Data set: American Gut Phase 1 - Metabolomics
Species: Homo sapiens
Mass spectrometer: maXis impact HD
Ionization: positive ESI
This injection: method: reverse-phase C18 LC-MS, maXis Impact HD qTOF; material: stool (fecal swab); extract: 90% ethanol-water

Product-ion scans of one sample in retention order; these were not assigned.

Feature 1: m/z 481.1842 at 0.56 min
mz:481.1880 int:1000
mz:479.0531 int:35
mz:478.6819 int:31
mz:466.0900 int:35
mz:314.6659 int:39
mz:301.0803 int:41
mz:255.1488 int:38
mz:254.1625 int:40
mz:252.0939 int:43
mz:221.9954 int:34

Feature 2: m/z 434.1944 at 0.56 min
mz:434.1907 int:1000
mz:416.1497 int:72
mz:393.1844 int:107
mz:392.1817 int:73
mz:377.1462 int:64
mz:365.1725 int:64
mz:363.1163 int:75
mz:212.0919 int:79
mz:201.0668 int:128
mz:169.1009 int:122

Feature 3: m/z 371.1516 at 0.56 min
mz:353.1333 int:473
mz:335.1262 int:526
mz:323.1226 int:226
mz:228.1043 int:192
mz:227.1012 int:1000
mz:192.0653 int:192
mz:164.0681 int:176
mz:162.0562 int:207
mz:128.0744 int:202
mz:116.0690 int:303

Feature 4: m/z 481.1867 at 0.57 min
mz:481.1891 int:1000
mz:465.1946 int:28
mz:464.1813 int:31
mz:463.1838 int:59
mz:463.1479 int:35
mz:421.1620 int:30
mz:403.6505 int:24
mz:358.8671 int:33
mz:195.1070 int:30
mz:185.0023 int:24

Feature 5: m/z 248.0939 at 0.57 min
mz:229.1212 int:673
mz:217.1176 int:473
mz:217.0921 int:946
mz:178.0617 int:509
mz:164.0367 int:509
mz:144.0502 int:600
mz:126.0359 int:1000
mz:118.0314 int:636
mz:110.9767 int:473
mz:93.0672 int:527

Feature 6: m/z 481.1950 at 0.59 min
mz:478.1818 int:784
mz:422.1732 int:980
mz:261.0975 int:1000
mz:255.1611 int:804
mz:255.1216 int:824
mz:248.0954 int:725
mz:246.8100 int:666
mz:223.1044 int:764
mz:193.0415 int:745
mz:147.0204 int:745

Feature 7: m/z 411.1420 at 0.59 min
mz:411.1403 int:1000
mz:393.1204 int:71
mz:392.1004 int:68
mz:363.2356 int:63
mz:321.1038 int:134
mz:254.9802 int:66
mz:241.0814 int:60
mz:238.0770 int:58
mz:213.0956 int:65
mz:164.0207 int:56

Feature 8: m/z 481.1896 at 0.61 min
mz:481.1909 int:1000
mz:464.1579 int:26
mz:425.3231 int:26
mz:286.1042 int:25
mz:254.1623 int:72
mz:245.0866 int:22
mz:231.0420 int:22
mz:201.0797 int:22
mz:195.1092 int:25
mz:145.0473 int:22

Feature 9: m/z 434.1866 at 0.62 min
mz:434.1892 int:1000
mz:432.1467 int:46
mz:416.1847 int:68
mz:392.1819 int:54
mz:315.1348 int:44
mz:291.0331 int:43
mz:257.1925 int:65
mz:201.0700 int:73
mz:169.0985 int:140
mz:155.0007 int:43

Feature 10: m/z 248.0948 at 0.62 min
mz:238.9168 int:440
mz:229.1178 int:427
mz:217.1198 int:1000
mz:217.0490 int:413
mz:181.9958 int:400
mz:172.9724 int:493
mz:161.0030 int:560
mz:151.0230 int:560
mz:84.0453 int:400
mz:83.0468 int:480

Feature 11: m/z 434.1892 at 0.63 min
mz:434.1886 int:1000
mz:432.2081 int:36
mz:392.1818 int:53
mz:333.0720 int:39
mz:306.1231 int:63
mz:257.1925 int:36
mz:201.0683 int:81
mz:175.0279 int:31
mz:169.0978 int:103
mz:127.0920 int:60

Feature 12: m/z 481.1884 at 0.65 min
mz:481.1883 int:1000
mz:463.1780 int:85
mz:421.1509 int:36
mz:414.8491 int:30
mz:353.1152 int:37
mz:330.1079 int:33
mz:319.1389 int:43
mz:254.1623 int:65
mz:164.0347 int:31
mz:143.0700 int:34
